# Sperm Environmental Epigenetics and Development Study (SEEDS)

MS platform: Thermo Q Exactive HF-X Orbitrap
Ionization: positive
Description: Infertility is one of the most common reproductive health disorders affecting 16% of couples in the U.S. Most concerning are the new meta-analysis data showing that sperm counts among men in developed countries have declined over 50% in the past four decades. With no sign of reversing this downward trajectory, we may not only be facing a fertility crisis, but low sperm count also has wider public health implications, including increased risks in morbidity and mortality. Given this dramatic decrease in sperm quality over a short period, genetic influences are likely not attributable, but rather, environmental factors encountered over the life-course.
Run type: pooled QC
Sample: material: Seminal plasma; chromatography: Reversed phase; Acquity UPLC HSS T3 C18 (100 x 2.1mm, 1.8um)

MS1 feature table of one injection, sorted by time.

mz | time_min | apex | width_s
250.038 | 1.14 | 2.4e6 | 5
398.177 | 1.14 | 2.4e6 | 5
153.018 | 1.14 | 2.2e6 | 8
75.044 | 1.14 | 2.1e6 | 10
296.124 | 1.14 | 2.0e6 | 3
147.032 | 1.14 | 2.0e6 | 7
189.005 | 1.14 | 2.0e6 | 11
435.977 | 1.14 | 1.9e6 | 8
268.066 | 1.14 | 1.6e6 | 8
433.978 | 1.14 | 1.4e6 | 8
216.123 | 1.14 | 1.2e6 | 8
427.017 | 1.14 | 1.1e6 | 7
391.987 | 1.14 | 1.1e6 | 5
305.967 | 1.14 | 1.0e6 | 11
266.087 | 1.14 | 9.7e5 | 7
84.021 | 1.14 | 9.2e5 | 7
170.033 | 1.17 | 1.9e7 | 4
124.039 | 1.17 | 1.4e7 | 5
247.129 | 1.17 | 9.7e6 | 5
250.128 | 1.17 | 7.4e6 | 6
361.919 | 1.17 | 6.4e6 | 4
106.050 | 1.17 | 4.4e6 | 28
482.558 | 1.17 | 4.0e6 | 4
615.035 | 1.17 | 3.9e6 | 6
362.170 | 1.17 | 3.8e6 | 4
232.118 | 1.17 | 3.5e6 | 6
385.061 | 1.17 | 1.1e6 | 7
347.977 | 1.17 | 1.1e6 | 7
147.023 | 1.17 | 1.0e6 | 7
384.988 | 1.17 | 1.0e6 | 8
123.117 | 1.17 | 9.0e5 | 43
472.695 | 1.19 | 2.4e7 | 5
185.031 | 1.19 | 1.0e7 | 5
315.466 | 1.19 | 8.7e6 | 5
215.010 | 1.19 | 8.3e6 | 8
423.008 | 1.19 | 6.3e6 | 8
333.177 | 1.19 | 4.0e6 | 5
304.114 | 1.19 | 2.3e6 | 6
215.020 | 1.21 | 7.6e6 | 9
186.076 | 1.21 | 5.1e6 | 18
225.060 | 1.21 | 2.3e6 | 159
431.882 | 1.21 | 2.2e6 | 3
188.105 | 1.21 | 1.9e6 | 8
215.000 | 1.21 | 1.6e6 | 7
298.082 | 1.21 | 1.5e6 | 77
215.214 | 1.21 | 1.4e6 | 8
214.957 | 1.21 | 1.3e6 | 6
215.041 | 1.21 | 1.2e6 | 7
299.079 | 1.21 | 9.7e5 | 70
219.097 | 1.21 | 9.3e5 | 5
222.061 | 1.21 | 8.8e5 | 7
213.010 | 1.21 | 8.8e5 | 10
241.082 | 1.22 | 7.0e6 | 4
175.119 | 1.22 | 6.9e6 | 5
280.090 | 1.22 | 6.3e6 | 6
125.023 | 1.22 | 5.8e6 | 5
409.019 | 1.22 | 5.3e6 | 10
428.978 | 1.22 | 4.7e6 | 9
123.055 | 1.22 | 3.8e6 | 6
115.003 | 1.22 | 2.9e6 | 8
310.017 | 1.22 | 2.3e6 | 8
177.028 | 1.22 | 1.9e6 | 8
180.000 | 1.22 | 1.6e6 | 9
309.525 | 1.22 | 1.3e6 | 8
407.031 | 1.22 | 1.3e6 | 8
147.033 | 1.22 | 1.2e6 | 7
215.031 | 1.22 | 1.2e6 | 8
152.071 | 1.22 | 1.1e6 | 18
631.008 | 1.22 | 9.3e5 | 8
286.155 | 1.25 | 1.5e7 | 5
391.183 | 1.25 | 8.0e6 | 5
215.023 | 1.25 | 4.7e6 | 9
215.025 | 1.25 | 2.5e6 | 10
99.044 | 1.25 | 1.6e6 | 10
215.005 | 1.25 | 1.2e6 | 8
472.117 | 1.25 | 1.0e6 | 5
394.645 | 1.27 | 6.5e6 | 6
172.097 | 1.27 | 5.4e6 | 6
245.077 | 1.27 | 5.3e6 | 7
190.107 | 1.27 | 8.7e5 | 6
292.959 | 1.28 | 6.1e6 | 7
143.034 | 1.28 | 5.9e6 | 15
319.140 | 1.28 | 3.6e6 | 5
357.820 | 1.28 | 3.3e6 | 5
302.098 | 1.28 | 3.2e6 | 11
323.146 | 1.28 | 1.7e6 | 5
246.134 | 1.28 | 1.1e6 | 8
134.005 | 1.28 | 1.1e6 | 6
269.113 | 1.30 | 1.9e7 | 5
136.076 | 1.30 | 5.7e6 | 5
128.071 | 1.30 | 5.2e6 | 40
276.987 | 1.30 | 4.0e6 | 6
401.178 | 1.30 | 4.0e6 | 6
291.951 | 1.30 | 3.8e6 | 6
113.023 | 1.30 | 1.8e6 | 7
99.044 | 1.30 | 1.6e6 | 8
248.992 | 1.30 | 1.3e6 | 8
330.669 | 1.33 | 2.7e7 | 5
99.081 | 1.33 | 4.7e6 | 55
154.086 | 1.33 | 3.0e6 | 5
